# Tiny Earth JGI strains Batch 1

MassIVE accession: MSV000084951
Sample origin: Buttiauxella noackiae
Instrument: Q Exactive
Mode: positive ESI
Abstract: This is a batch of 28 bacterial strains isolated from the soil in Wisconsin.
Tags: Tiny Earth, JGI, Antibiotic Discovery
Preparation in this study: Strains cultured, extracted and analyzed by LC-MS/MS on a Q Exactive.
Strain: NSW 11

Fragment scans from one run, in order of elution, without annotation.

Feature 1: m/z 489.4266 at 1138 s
ion 69.047: 614
ion 151.028: 304
ion 153.007: 454
ion 153.043: 361
ion 167.023: 502
ion 169.039: 623
ion 171.018: 999
ion 185.034: 744
ion 229.007: 353
ion 237.139: 488
ion 239.118: 244
ion 299.069: 281
ion 355.078: 411
ion 371.171: 754
ion 405.331: 222
ion 429.099: 395
ion 475.410: 487
ion 489.426: 891

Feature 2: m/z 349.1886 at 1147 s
ion 57.072: 225
ion 58.067: 239
ion 69.047: 999
ion 73.049: 203
ion 91.057: 679
ion 93.039: 230
ion 153.007: 324
ion 167.023: 240
ion 169.039: 235
ion 171.018: 518
ion 185.034: 263
ion 223.123: 213
ion 229.007: 252
ion 237.139: 678
ion 239.118: 562
ion 299.069: 346
ion 332.339: 586
ion 349.188: 328

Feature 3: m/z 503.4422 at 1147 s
ion 69.047: 664
ion 151.028: 338
ion 153.007: 411
ion 153.043: 405
ion 167.023: 517
ion 169.039: 616
ion 171.018: 999
ion 185.034: 768
ion 237.139: 522
ion 239.100: 249
ion 299.068: 334
ion 355.078: 677
ion 371.171: 826
ion 429.098: 664
ion 430.099: 269
ion 475.410: 445
ion 489.426: 752
ion 490.429: 312

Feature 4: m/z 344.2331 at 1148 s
ion 58.067: 247
ion 69.047: 907
ion 70.067: 262
ion 91.057: 729
ion 93.039: 227
ion 153.007: 356
ion 167.023: 241
ion 169.039: 244
ion 171.018: 605
ion 185.034: 244
ion 223.123: 240
ion 229.007: 271
ion 237.139: 668
ion 239.118: 664
ion 240.274: 272
ion 299.068: 295
ion 332.338: 999
ion 333.342: 241

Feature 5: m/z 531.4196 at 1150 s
ion 69.047: 670
ion 105.003: 380
ion 151.028: 411
ion 153.007: 395
ion 153.043: 483
ion 167.023: 680
ion 169.039: 796
ion 171.018: 824
ion 185.034: 999
ion 237.139: 500
ion 239.100: 262
ion 299.068: 311
ion 355.078: 671
ion 371.171: 648
ion 429.098: 621
ion 475.410: 310
ion 489.426: 684
ion 490.429: 289

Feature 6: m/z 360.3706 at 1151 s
ion 57.072: 350
ion 69.047: 816
ion 71.088: 276
ion 85.104: 247
ion 91.057: 476
ion 97.104: 230
ion 105.003: 944
ion 153.007: 323
ion 171.018: 542
ion 185.034: 245
ion 237.139: 561
ion 239.118: 428
ion 299.068: 288
ion 332.338: 999
ion 333.342: 267
ion 355.078: 530
ion 357.155: 519
ion 360.370: 270

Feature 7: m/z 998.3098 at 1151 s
ion 69.047: 791
ion 73.049: 888
ion 91.060: 877
ion 149.048: 250
ion 167.059: 443
ion 225.048: 384
ion 239.100: 391
ion 285.016: 646
ion 299.068: 920
ion 355.078: 999
ion 356.079: 338
ion 357.075: 207
ion 359.036: 874
ion 360.036: 260
ion 371.109: 212
ion 371.171: 675
ion 429.098: 394
ion 719.352: 279

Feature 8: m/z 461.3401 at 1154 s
ion 69.047: 669
ion 151.028: 326
ion 153.007: 529
ion 153.043: 382
ion 167.023: 474
ion 169.039: 659
ion 171.018: 999
ion 185.034: 718
ion 225.048: 347
ion 227.027: 343
ion 229.007: 373
ion 237.139: 559
ion 239.118: 314
ion 299.069: 378
ion 355.078: 652
ion 371.109: 529
ion 371.171: 683
ion 429.098: 568

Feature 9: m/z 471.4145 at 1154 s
ion 69.047: 622
ion 151.028: 311
ion 153.007: 486
ion 153.043: 358
ion 167.023: 420
ion 169.039: 569
ion 171.018: 999
ion 185.034: 655
ion 225.048: 287
ion 227.027: 309
ion 229.007: 313
ion 237.139: 496
ion 239.118: 242
ion 299.068: 268
ion 355.078: 468
ion 371.109: 378
ion 371.171: 549
ion 429.098: 353

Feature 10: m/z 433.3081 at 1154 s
ion 69.047: 536
ion 153.007: 452
ion 153.043: 297
ion 167.023: 447
ion 169.039: 572
ion 171.018: 999
ion 185.034: 618
ion 225.048: 288
ion 227.027: 306
ion 229.007: 367
ion 237.139: 703
ion 239.118: 376
ion 355.078: 385
ion 371.109: 262
ion 371.171: 670
ion 405.330: 298
ion 429.098: 340
ion 433.308: 318

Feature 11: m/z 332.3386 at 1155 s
ion 57.072: 108
ion 58.067: 134
ion 69.047: 309
ion 70.067: 121
ion 71.088: 104
ion 91.057: 399
ion 93.039: 108
ion 153.007: 111
ion 171.018: 229
ion 185.034: 108
ion 227.027: 107
ion 229.007: 113
ion 237.139: 292
ion 239.118: 229
ion 240.274: 128
ion 284.337: 118
ion 304.306: 111
ion 332.339: 999

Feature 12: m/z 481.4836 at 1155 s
ion 69.047: 419
ion 151.028: 330
ion 153.007: 477
ion 153.043: 399
ion 167.023: 571
ion 169.039: 678
ion 171.018: 999
ion 185.034: 747
ion 227.027: 220
ion 229.007: 375
ion 237.139: 597
ion 239.118: 247
ion 355.078: 309
ion 371.171: 509
ion 405.330: 267
ion 429.098: 240
ion 475.410: 624
ion 476.412: 254

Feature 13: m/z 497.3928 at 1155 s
ion 69.047: 322
ion 151.028: 313
ion 153.007: 458
ion 153.043: 345
ion 155.023: 214
ion 167.023: 527
ion 169.039: 619
ion 171.018: 999
ion 185.034: 731
ion 229.007: 322
ion 237.139: 485
ion 239.118: 233
ion 355.078: 231
ion 371.171: 553
ion 405.331: 201
ion 475.410: 432
ion 489.426: 759
ion 490.429: 267

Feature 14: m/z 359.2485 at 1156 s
ion 58.067: 347
ion 69.047: 547
ion 70.067: 215
ion 91.057: 999
ion 153.007: 362
ion 167.023: 232
ion 169.039: 282
ion 171.018: 576
ion 185.034: 250
ion 229.007: 252
ion 237.139: 557
ion 239.118: 460
ion 240.274: 276
ion 332.338: 808
ion 349.189: 234
ion 355.077: 253
ion 357.155: 333
ion 359.248: 249

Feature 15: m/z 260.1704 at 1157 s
ion 57.072: 213
ion 69.047: 361
ion 70.067: 162
ion 71.088: 143
ion 83.088: 141
ion 85.104: 104
ion 91.057: 154
ion 97.104: 115
ion 103.078: 124
ion 104.995: 188
ion 111.120: 89
ion 187.000: 89
ion 225.048: 92
ion 229.007: 95
ion 237.139: 233
ion 239.118: 192
ion 258.155: 125
ion 260.170: 999

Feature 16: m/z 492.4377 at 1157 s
ion 69.047: 348
ion 151.028: 348
ion 153.007: 451
ion 153.043: 454
ion 155.023: 228
ion 167.023: 560
ion 169.039: 684
ion 171.018: 999
ion 185.034: 826
ion 229.007: 442
ion 237.139: 505
ion 239.118: 236
ion 355.078: 235
ion 371.171: 522
ion 405.331: 231
ion 475.410: 468
ion 489.426: 809
ion 490.429: 329

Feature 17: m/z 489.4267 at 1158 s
ion 69.047: 388
ion 151.028: 327
ion 153.007: 449
ion 153.043: 350
ion 167.023: 525
ion 169.039: 587
ion 171.018: 999
ion 185.034: 743
ion 229.007: 382
ion 237.139: 529
ion 239.118: 244
ion 355.078: 270
ion 371.171: 608
ion 405.331: 244
ion 433.308: 217
ion 475.410: 555
ion 476.413: 218
ion 489.426: 909

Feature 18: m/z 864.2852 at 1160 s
ion 69.047: 779
ion 73.049: 576
ion 91.060: 552
ion 167.059: 230
ion 225.048: 196
ion 237.085: 572
ion 239.100: 207
ion 285.016: 442
ion 299.068: 623
ion 355.078: 999
ion 356.079: 274
ion 357.075: 189
ion 359.037: 405
ion 371.110: 244
ion 371.171: 602
ion 429.098: 274
ion 705.336: 153
ion 719.352: 299

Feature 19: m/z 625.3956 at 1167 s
ion 57.072: 340
ion 69.047: 845
ion 89.062: 228
ion 115.090: 180
ion 209.053: 215
ion 213.011: 170
ion 214.991: 186
ion 229.007: 483
ion 349.188: 214
ion 355.078: 309
ion 357.155: 206
ion 371.110: 170
ion 371.171: 999
ion 372.174: 210
ion 401.141: 180
ion 433.308: 188
ion 457.204: 245
ion 513.268: 372

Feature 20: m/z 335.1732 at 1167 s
ion 57.072: 231
ion 58.067: 214
ion 69.047: 817
ion 70.067: 180
ion 71.088: 203
ion 74.099: 197
ion 91.057: 623
ion 153.007: 293
ion 167.023: 236
ion 169.039: 211
ion 171.018: 505
ion 185.034: 255
ion 223.123: 207
ion 237.139: 640
ion 239.118: 523
ion 240.274: 263
ion 332.339: 999
ion 333.342: 256

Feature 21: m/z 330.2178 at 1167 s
ion 57.072: 248
ion 69.047: 999
ion 71.088: 232
ion 74.099: 212
ion 91.057: 379
ion 93.039: 230
ion 151.028: 205
ion 153.007: 340
ion 153.043: 165
ion 167.023: 245
ion 169.039: 337
ion 171.018: 590
ion 185.034: 337
ion 221.108: 227
ion 223.123: 240
ion 229.007: 250
ion 237.139: 797
ion 239.118: 679

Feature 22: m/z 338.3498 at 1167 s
ion 57.072: 172
ion 58.067: 206
ion 69.047: 547
ion 70.067: 152
ion 71.088: 161
ion 91.057: 630
ion 153.007: 223
ion 167.023: 158
ion 169.039: 208
ion 171.018: 395
ion 185.034: 199
ion 223.123: 173
ion 229.007: 160
ion 237.139: 494
ion 239.118: 428
ion 240.274: 202
ion 332.339: 999
ion 333.342: 234

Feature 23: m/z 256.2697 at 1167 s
ion 57.072: 306
ion 69.047: 999
ion 70.067: 247
ion 71.088: 256
ion 74.099: 213
ion 83.088: 169
ion 85.104: 176
ion 91.057: 245
ion 93.039: 171
ion 97.104: 171
ion 103.078: 215
ion 104.995: 175
ion 109.104: 152
ion 129.058: 186
ion 149.027: 201
ion 237.085: 208
ion 237.139: 394
ion 239.118: 329

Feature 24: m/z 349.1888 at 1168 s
ion 57.072: 206
ion 58.067: 247
ion 69.047: 619
ion 91.057: 830
ion 151.028: 188
ion 153.007: 304
ion 167.023: 243
ion 169.039: 244
ion 171.018: 418
ion 185.034: 195
ion 223.123: 207
ion 229.007: 195
ion 237.139: 569
ion 239.118: 496
ion 240.274: 376
ion 332.339: 999
ion 333.342: 289
ion 349.189: 312

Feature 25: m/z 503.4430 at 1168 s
ion 69.047: 391
ion 151.028: 241
ion 153.007: 420
ion 153.043: 326
ion 155.023: 189
ion 167.023: 477
ion 169.039: 607
ion 171.018: 999
ion 185.034: 721
ion 229.007: 180
ion 237.139: 435
ion 239.118: 194
ion 371.171: 499
ion 405.331: 206
ion 475.410: 464
ion 476.412: 175
ion 489.426: 607
ion 490.428: 263

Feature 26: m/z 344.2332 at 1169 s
ion 57.072: 216
ion 58.067: 378
ion 69.047: 770
ion 70.067: 237
ion 91.057: 999
ion 93.039: 214
ion 153.007: 404
ion 167.023: 263
ion 169.039: 322
ion 171.018: 606
ion 185.034: 309
ion 221.107: 202
ion 229.007: 222
ion 237.139: 737
ion 239.118: 599
ion 240.274: 319
ion 332.339: 729
ion 333.342: 203

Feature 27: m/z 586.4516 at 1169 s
ion 57.072: 313
ion 69.047: 999
ion 209.053: 276
ion 229.007: 479
ion 237.085: 345
ion 349.189: 178
ion 355.078: 267
ion 371.171: 921
ion 372.174: 188
ion 401.140: 285
ion 418.260: 240
ion 433.308: 207
ion 457.204: 407
ion 474.324: 507
ion 513.268: 658
ion 514.272: 226
ion 530.388: 239
ion 569.332: 308

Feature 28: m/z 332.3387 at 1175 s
ion 57.072: 175
ion 69.047: 852
ion 71.088: 177
ion 74.099: 198
ion 91.057: 343
ion 93.039: 191
ion 153.007: 304
ion 167.023: 242
ion 169.039: 264
ion 171.018: 549
ion 185.034: 256
ion 221.107: 217
ion 223.123: 258
ion 229.007: 206
ion 237.139: 629
ion 239.118: 668
ion 288.202: 198
ion 332.339: 999

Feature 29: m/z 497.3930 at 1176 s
ion 69.047: 374
ion 151.028: 268
ion 153.007: 405
ion 153.043: 336
ion 155.023: 193
ion 167.023: 458
ion 169.039: 527
ion 171.018: 999
ion 185.034: 690
ion 229.007: 234
ion 237.139: 407
ion 239.118: 206
ion 371.171: 633
ion 405.330: 187
ion 475.410: 433
ion 476.413: 148
ion 489.426: 655
ion 490.429: 266

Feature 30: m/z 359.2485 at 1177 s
ion 58.067: 391
ion 69.047: 579
ion 70.067: 268
ion 91.057: 999
ion 153.007: 451
ion 167.023: 295
ion 169.039: 300
ion 171.018: 821
ion 185.034: 370
ion 223.123: 235
ion 229.007: 264
ion 237.139: 772
ion 239.118: 710
ion 240.274: 372
ion 332.338: 754
ion 349.189: 373
ion 357.155: 464
ion 359.248: 536

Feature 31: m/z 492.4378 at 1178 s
ion 69.047: 247
ion 151.028: 295
ion 153.007: 464
ion 153.043: 350
ion 155.023: 222
ion 167.023: 480
ion 169.039: 577
ion 171.018: 999
ion 185.034: 713
ion 229.007: 340
ion 237.139: 468
ion 239.118: 224
ion 371.171: 536
ion 405.330: 205
ion 433.308: 213
ion 475.410: 453
ion 489.426: 648
ion 490.429: 269

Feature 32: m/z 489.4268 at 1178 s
ion 69.047: 256
ion 151.028: 281
ion 153.007: 406
ion 153.043: 324
ion 155.023: 204
ion 167.023: 478
ion 169.039: 595
ion 171.018: 999
ion 185.034: 724
ion 229.007: 345
ion 237.139: 513
ion 239.118: 238
ion 371.171: 420
ion 405.331: 251
ion 433.308: 241
ion 475.410: 598
ion 476.413: 216
ion 489.426: 897

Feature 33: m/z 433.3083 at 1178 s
ion 69.047: 301
ion 151.028: 253
ion 153.007: 455
ion 153.043: 291
ion 155.023: 189
ion 167.023: 355
ion 169.039: 491
ion 171.018: 999
ion 185.034: 504
ion 229.007: 286
ion 237.139: 569
ion 239.118: 361
ion 357.155: 256
ion 371.171: 937
ion 372.174: 204
ion 391.314: 199
ion 405.331: 246
ion 433.308: 311

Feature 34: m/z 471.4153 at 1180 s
ion 69.047: 269
ion 151.028: 265
ion 153.007: 434
ion 153.043: 274
ion 155.023: 184
ion 167.023: 413
ion 169.039: 500
ion 171.018: 999
ion 185.034: 575
ion 229.007: 267
ion 237.139: 431
ion 239.118: 246
ion 357.155: 225
ion 371.171: 744
ion 372.174: 142
ion 391.314: 129
ion 405.331: 185
ion 433.308: 216

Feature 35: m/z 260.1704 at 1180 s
ion 57.072: 204
ion 69.047: 395
ion 70.067: 160
ion 71.088: 121
ion 74.099: 96
ion 83.088: 109
ion 85.104: 112
ion 91.057: 248
ion 103.078: 125
ion 104.995: 140
ion 115.089: 98
ion 149.027: 92
ion 171.018: 96
ion 237.139: 229
ion 239.118: 216
ion 240.274: 115
ion 258.155: 98
ion 260.170: 999

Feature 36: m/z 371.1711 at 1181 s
ion 69.047: 160
ion 91.057: 237
ion 153.007: 223
ion 167.023: 135
ion 169.039: 137
ion 171.018: 318
ion 185.034: 165
ion 221.107: 101
ion 229.007: 126
ion 237.139: 282
ion 239.118: 241
ion 332.339: 433
ion 333.342: 113
ion 349.189: 133
ion 357.155: 301
ion 359.248: 441
ion 360.371: 142
ion 371.171: 999

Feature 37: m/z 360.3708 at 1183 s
ion 58.067: 360
ion 69.047: 366
ion 70.067: 249
ion 91.057: 865
ion 153.007: 444
ion 167.023: 248
ion 169.039: 252
ion 171.018: 670
ion 185.034: 278
ion 229.007: 256
ion 237.139: 594
ion 239.118: 571
ion 240.274: 290
ion 332.339: 999
ion 333.342: 253
ion 349.189: 299
ion 357.155: 619
ion 360.370: 314

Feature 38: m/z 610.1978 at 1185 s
ion 69.047: 461
ion 73.049: 533
ion 91.060: 512
ion 115.090: 162
ion 167.059: 194
ion 209.053: 239
ion 214.991: 168
ion 229.007: 427
ion 239.100: 335
ion 285.016: 344
ion 299.069: 327
ion 349.189: 150
ion 355.078: 750
ion 356.078: 251
ion 357.075: 181
ion 371.171: 999
ion 372.174: 174
ion 433.308: 175

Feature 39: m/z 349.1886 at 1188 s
ion 57.072: 209
ion 69.047: 518
ion 91.057: 454
ion 153.007: 467
ion 167.023: 309
ion 169.039: 286
ion 171.018: 745
ion 185.034: 356
ion 221.107: 271
ion 223.123: 277
ion 229.007: 236
ion 237.139: 787
ion 239.100: 397
ion 239.119: 717
ion 299.068: 393
ion 332.339: 999
ion 333.342: 220
ion 349.189: 366

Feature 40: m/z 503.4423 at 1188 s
ion 69.047: 221
ion 151.028: 260
ion 153.007: 434
ion 153.043: 329
ion 155.023: 207
ion 167.023: 439
ion 169.039: 546
ion 171.018: 999
ion 185.034: 687
ion 237.139: 431
ion 239.118: 227
ion 355.078: 500
ion 371.171: 305
ion 405.331: 201
ion 475.410: 509
ion 476.413: 183
ion 489.426: 723
ion 490.429: 301

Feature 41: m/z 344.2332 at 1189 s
ion 57.072: 210
ion 69.047: 392
ion 91.057: 517
ion 93.039: 191
ion 153.007: 394
ion 167.023: 205
ion 169.039: 223
ion 171.018: 635
ion 185.034: 255
ion 221.107: 227
ion 223.123: 239
ion 229.007: 183
ion 237.139: 709
ion 239.118: 672
ion 240.274: 219
ion 299.069: 219
ion 332.339: 999
ion 333.342: 271

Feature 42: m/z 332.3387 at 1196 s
ion 57.072: 170
ion 58.067: 155
ion 69.047: 409
ion 71.088: 150
ion 91.057: 427
ion 93.039: 169
ion 153.007: 289
ion 167.023: 167
ion 169.039: 212
ion 171.018: 519
ion 185.034: 222
ion 221.107: 194
ion 223.123: 232
ion 237.139: 613
ion 239.118: 535
ion 240.274: 149
ion 288.202: 199
ion 332.339: 999

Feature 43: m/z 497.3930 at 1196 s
ion 69.047: 202
ion 151.028: 266
ion 153.007: 463
ion 153.043: 342
ion 155.023: 232
ion 167.023: 487
ion 169.039: 534
ion 171.018: 999
ion 185.034: 691
ion 229.007: 165
ion 237.139: 434
ion 239.118: 231
ion 371.171: 406
ion 405.331: 177
ion 475.410: 468
ion 476.413: 169
ion 489.426: 695
ion 490.429: 281

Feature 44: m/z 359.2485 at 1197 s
ion 58.067: 232
ion 69.047: 400
ion 91.057: 639
ion 93.039: 211
ion 153.007: 433
ion 167.023: 269
ion 169.039: 256
ion 171.018: 692
ion 185.034: 281
ion 223.123: 222
ion 237.139: 639
ion 239.118: 560
ion 240.274: 266
ion 332.339: 999
ion 333.342: 266
ion 349.189: 335
ion 357.155: 550
ion 359.248: 627

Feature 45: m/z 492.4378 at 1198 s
ion 69.047: 312
ion 151.028: 317
ion 153.007: 406
ion 153.043: 375
ion 167.023: 523
ion 169.039: 652
ion 171.018: 999
ion 185.034: 794
ion 229.007: 233
ion 237.139: 491
ion 239.118: 227
ion 355.078: 238
ion 371.109: 224
ion 371.171: 639
ion 405.331: 281
ion 475.410: 540
ion 489.426: 893
ion 490.429: 340

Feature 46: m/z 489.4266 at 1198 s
ion 69.047: 333
ion 151.028: 263
ion 153.007: 418
ion 153.043: 317
ion 155.023: 199
ion 167.023: 435
ion 169.039: 560
ion 171.018: 999
ion 185.034: 611
ion 229.007: 203
ion 237.139: 434
ion 239.118: 231
ion 355.078: 298
ion 371.110: 303
ion 371.171: 538
ion 405.331: 206
ion 475.410: 476
ion 489.426: 759

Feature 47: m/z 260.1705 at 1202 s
ion 57.072: 169
ion 58.067: 160
ion 69.047: 280
ion 70.067: 345
ion 71.088: 110
ion 83.088: 103
ion 91.057: 524
ion 97.104: 106
ion 103.078: 161
ion 104.995: 342
ion 115.090: 120
ion 187.000: 145
ion 229.160: 119
ion 237.139: 131
ion 239.119: 160
ion 240.274: 256
ion 258.155: 92
ion 260.171: 999

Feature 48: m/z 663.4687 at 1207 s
ion 57.072: 111
ion 69.047: 692
ion 74.099: 109
ion 115.090: 114
ion 213.011: 115
ion 214.991: 183
ion 229.007: 365
ion 349.189: 153
ion 355.078: 189
ion 357.155: 236
ion 371.110: 125
ion 371.171: 999
ion 372.175: 218
ion 433.309: 123
ion 439.213: 172
ion 495.277: 269
ion 551.342: 139
ion 607.404: 111

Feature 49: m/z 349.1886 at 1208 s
ion 57.072: 192
ion 58.067: 277
ion 69.047: 588
ion 70.067: 208
ion 91.057: 857
ion 153.007: 421
ion 167.023: 261
ion 169.039: 268
ion 171.018: 679
ion 185.034: 334
ion 221.107: 221
ion 223.123: 230
ion 237.139: 709
ion 239.118: 630
ion 240.274: 329
ion 332.339: 999
ion 333.342: 238
ion 349.189: 378

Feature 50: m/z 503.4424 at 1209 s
ion 69.047: 310
ion 151.028: 288
ion 153.007: 417
ion 153.043: 359
ion 155.023: 187
ion 167.023: 445
ion 169.039: 527
ion 171.018: 999
ion 185.034: 735
ion 237.139: 398
ion 239.118: 206
ion 371.171: 319
ion 391.315: 128
ion 405.331: 201
ion 475.410: 495
ion 476.413: 207
ion 489.426: 662
ion 490.429: 261

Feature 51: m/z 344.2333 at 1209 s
ion 57.072: 128
ion 58.067: 137
ion 69.047: 393
ion 71.088: 110
ion 91.057: 335
ion 93.039: 138
ion 153.007: 292
ion 167.023: 184
ion 169.039: 196
ion 171.018: 553
ion 185.034: 202
ion 221.107: 202
ion 223.123: 176
ion 237.139: 482
ion 239.118: 473
ion 240.274: 152
ion 332.338: 999
ion 333.342: 261

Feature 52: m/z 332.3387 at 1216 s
ion 57.072: 250
ion 69.047: 742
ion 91.057: 456
ion 93.039: 222
ion 153.007: 590
ion 153.043: 197
ion 167.023: 304
ion 169.039: 340
ion 171.018: 879
ion 185.034: 382
ion 221.107: 334
ion 223.123: 394
ion 229.007: 212
ion 237.139: 999
ion 239.118: 946
ion 288.202: 287
ion 299.069: 205
ion 332.339: 855

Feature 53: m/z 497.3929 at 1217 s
ion 69.047: 285
ion 151.028: 265
ion 153.007: 472
ion 153.043: 356
ion 155.023: 222
ion 167.023: 454
ion 169.039: 561
ion 171.018: 999
ion 185.034: 697
ion 229.007: 162
ion 237.139: 397
ion 239.118: 227
ion 371.171: 385
ion 405.330: 185
ion 475.410: 433
ion 476.413: 160
ion 489.426: 584
ion 490.429: 245

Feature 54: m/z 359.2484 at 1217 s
ion 58.067: 276
ion 69.047: 311
ion 70.067: 183
ion 91.057: 732
ion 153.007: 327
ion 167.023: 214
ion 169.039: 221
ion 171.018: 631
ion 185.034: 244
ion 221.108: 179
ion 237.139: 478
ion 239.118: 455
ion 240.274: 403
ion 332.339: 999
ion 333.342: 267
ion 349.189: 263
ion 357.155: 519
ion 359.248: 823

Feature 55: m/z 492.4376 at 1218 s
ion 69.047: 230
ion 151.028: 297
ion 153.007: 447
ion 153.043: 354
ion 155.023: 214
ion 167.023: 505
ion 169.039: 559
ion 171.018: 999
ion 185.034: 689
ion 229.007: 188
ion 237.139: 430
ion 239.118: 206
ion 371.171: 702
ion 405.331: 220
ion 475.410: 500
ion 476.413: 179
ion 489.426: 747
ion 490.429: 306

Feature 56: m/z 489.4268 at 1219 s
ion 69.047: 206
ion 151.028: 279
ion 153.007: 428
ion 153.043: 303
ion 155.023: 213
ion 167.023: 441
ion 169.039: 523
ion 171.018: 999
ion 185.034: 609
ion 229.007: 187
ion 237.139: 397
ion 239.118: 212
ion 371.171: 581
ion 391.315: 133
ion 405.330: 195
ion 475.410: 457
ion 476.413: 184
ion 489.426: 652

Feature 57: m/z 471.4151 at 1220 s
ion 69.047: 169
ion 137.012: 92
ion 151.028: 218
ion 153.007: 408
ion 153.043: 258
ion 155.023: 194
ion 167.023: 344
ion 169.039: 438
ion 171.018: 999
ion 185.034: 537
ion 229.007: 148
ion 237.139: 385
ion 239.118: 215
ion 349.189: 104
ion 371.171: 283
ion 391.315: 147
ion 405.331: 182
ion 433.308: 96

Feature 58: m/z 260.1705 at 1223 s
ion 57.072: 189
ion 69.047: 368
ion 70.067: 172
ion 71.088: 125
ion 74.099: 91
ion 85.104: 85
ion 91.057: 196
ion 93.039: 83
ion 97.104: 91
ion 103.078: 146
ion 104.995: 115
ion 149.027: 104
ion 171.018: 101
ion 221.107: 88
ion 237.139: 184
ion 239.118: 209
ion 258.155: 116
ion 260.170: 999

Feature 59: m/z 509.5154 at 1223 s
ion 69.047: 138
ion 151.028: 310
ion 153.007: 418
ion 153.043: 391
ion 155.023: 218
ion 167.023: 500
ion 169.039: 592
ion 171.018: 999
ion 185.034: 752
ion 237.139: 412
ion 239.118: 195
ion 254.254: 135
ion 371.171: 450
ion 405.331: 213
ion 475.410: 390
ion 476.413: 136
ion 489.426: 714
ion 490.429: 260

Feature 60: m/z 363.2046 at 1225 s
ion 69.047: 359
ion 91.057: 204
ion 151.028: 170
ion 153.007: 513
ion 167.023: 264
ion 169.039: 286
ion 171.018: 999
ion 185.034: 320
ion 221.107: 250
ion 223.123: 263
ion 237.139: 590
ion 239.118: 700
ion 254.254: 196
ion 282.285: 204
ion 332.338: 396
ion 349.189: 612
ion 357.155: 375
ion 359.248: 770

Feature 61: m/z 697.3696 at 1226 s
ion 69.047: 113
ion 70.067: 47
ion 115.090: 58
ion 171.018: 61
ion 344.233: 141
ion 349.189: 225
ion 357.155: 47
ion 363.205: 65
ion 371.171: 999
ion 372.174: 221
ion 385.187: 228
ion 386.190: 57

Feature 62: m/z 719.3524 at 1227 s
ion 69.047: 88
ion 70.067: 49
ion 115.090: 56
ion 171.018: 55
ion 344.233: 193
ion 349.189: 267
ion 350.192: 53
ion 357.155: 41
ion 363.205: 67
ion 371.171: 999
ion 372.174: 216
ion 373.165: 46
ion 385.187: 271
ion 386.190: 63
ion 719.352: 199

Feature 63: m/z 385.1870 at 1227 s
ion 69.047: 86
ion 91.057: 122
ion 153.007: 195
ion 167.023: 101
ion 169.039: 90
ion 171.018: 317
ion 185.034: 117
ion 221.107: 70
ion 223.123: 74
ion 237.139: 164
ion 239.118: 195
ion 254.253: 74
ion 332.338: 121
ion 349.188: 275
ion 363.204: 82
ion 371.171: 999
ion 372.174: 197
ion 385.187: 239

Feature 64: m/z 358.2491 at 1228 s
ion 58.067: 189
ion 69.047: 277
ion 70.067: 165
ion 91.057: 457
ion 93.039: 176
ion 153.007: 428
ion 167.023: 193
ion 169.039: 210
ion 171.018: 724
ion 185.034: 204
ion 221.107: 216
ion 223.123: 206
ion 237.139: 395
ion 239.118: 564
ion 332.338: 387
ion 344.233: 231
ion 349.189: 999
ion 350.192: 189

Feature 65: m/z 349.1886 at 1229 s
ion 57.072: 178
ion 58.067: 165
ion 69.047: 215
ion 70.067: 166
ion 74.099: 147
ion 91.057: 379
ion 93.039: 185
ion 153.007: 347
ion 167.023: 147
ion 171.018: 480
ion 185.034: 160
ion 221.107: 153
ion 223.123: 162
ion 237.139: 319
ion 239.118: 470
ion 332.339: 270
ion 344.233: 250
ion 349.189: 999

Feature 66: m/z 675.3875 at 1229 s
ion 69.047: 46
ion 70.067: 50
ion 115.090: 43
ion 171.018: 44
ion 229.007: 55
ion 344.233: 177
ion 349.189: 274
ion 350.192: 50
ion 357.155: 69
ion 358.249: 48
ion 363.205: 90
ion 371.171: 999
ion 372.174: 197
ion 385.187: 310
ion 386.190: 65

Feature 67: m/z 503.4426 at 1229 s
ion 151.028: 135
ion 153.007: 265
ion 153.043: 170
ion 167.023: 219
ion 169.039: 268
ion 171.018: 599
ion 185.034: 336
ion 237.139: 185
ion 239.118: 134
ion 344.233: 141
ion 349.189: 316
ion 363.205: 123
ion 371.171: 999
ion 372.174: 214
ion 385.187: 356
ion 475.410: 283
ion 489.426: 325
ion 490.429: 128

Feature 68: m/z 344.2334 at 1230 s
ion 57.072: 362
ion 69.047: 415
ion 71.088: 271
ion 74.099: 284
ion 91.057: 618
ion 93.039: 450
ion 103.078: 404
ion 153.007: 564
ion 167.023: 271
ion 169.039: 320
ion 171.018: 923
ion 185.034: 330
ion 221.108: 332
ion 223.123: 380
ion 237.139: 717
ion 239.118: 999
ion 332.339: 905
ion 344.233: 659

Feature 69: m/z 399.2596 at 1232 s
ion 57.072: 160
ion 71.088: 104
ion 89.062: 187
ion 105.073: 155
ion 133.089: 146
ion 153.007: 98
ion 171.018: 189
ion 237.139: 110
ion 239.118: 103
ion 344.233: 120
ion 349.189: 377
ion 357.155: 156
ion 363.204: 201
ion 371.171: 999
ion 372.174: 188
ion 383.165: 95
ion 385.187: 453
ion 386.190: 90

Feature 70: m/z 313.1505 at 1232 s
ion 57.072: 992
ion 69.047: 381
ion 69.072: 339
ion 70.067: 243
ion 71.088: 691
ion 81.072: 368
ion 83.088: 386
ion 85.104: 422
ion 89.062: 999
ion 91.057: 680
ion 95.088: 441
ion 97.104: 266
ion 105.073: 934
ion 109.104: 294
ion 133.089: 745
ion 177.116: 327
ion 199.078: 246
ion 274.280: 244

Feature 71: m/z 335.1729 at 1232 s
ion 57.072: 778
ion 60.083: 374
ion 69.047: 327
ion 70.067: 266
ion 71.088: 521
ion 83.088: 281
ion 85.104: 301
ion 89.062: 429
ion 91.057: 779
ion 93.039: 526
ion 103.078: 351
ion 105.073: 288
ion 119.089: 322
ion 133.089: 337
ion 171.018: 331
ion 237.139: 386
ion 239.118: 332
ion 332.339: 999

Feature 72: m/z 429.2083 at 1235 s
ion 57.072: 96
ion 70.067: 101
ion 344.233: 104
ion 349.189: 139
ion 371.171: 299
ion 383.165: 301
ion 385.188: 156
ion 397.180: 118
ion 401.176: 999
ion 402.179: 212
ion 403.209: 504
ion 404.211: 158
ion 405.208: 91
ion 415.192: 475
ion 416.195: 106
ion 417.225: 301
ion 418.227: 101
ion 419.187: 160

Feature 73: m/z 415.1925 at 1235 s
ion 57.071: 73
ion 70.067: 59
ion 89.062: 60
ion 91.056: 63
ion 349.190: 74
ion 365.152: 91
ion 371.171: 166
ion 383.165: 364
ion 384.166: 65
ion 385.188: 72
ion 397.180: 125
ion 401.176: 999
ion 402.179: 195
ion 403.209: 448
ion 404.211: 157
ion 405.170: 59
ion 405.207: 89
ion 415.192: 436

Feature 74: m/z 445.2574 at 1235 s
ion 365.151: 98
ion 371.171: 115
ion 383.165: 375
ion 384.167: 75
ion 385.189: 64
ion 397.180: 126
ion 401.176: 999
ion 402.179: 219
ion 403.209: 418
ion 404.211: 130
ion 405.207: 84
ion 415.192: 456
ion 416.195: 102
ion 417.225: 288
ion 418.227: 101
ion 419.187: 154
ion 431.241: 64
ion 433.203: 273
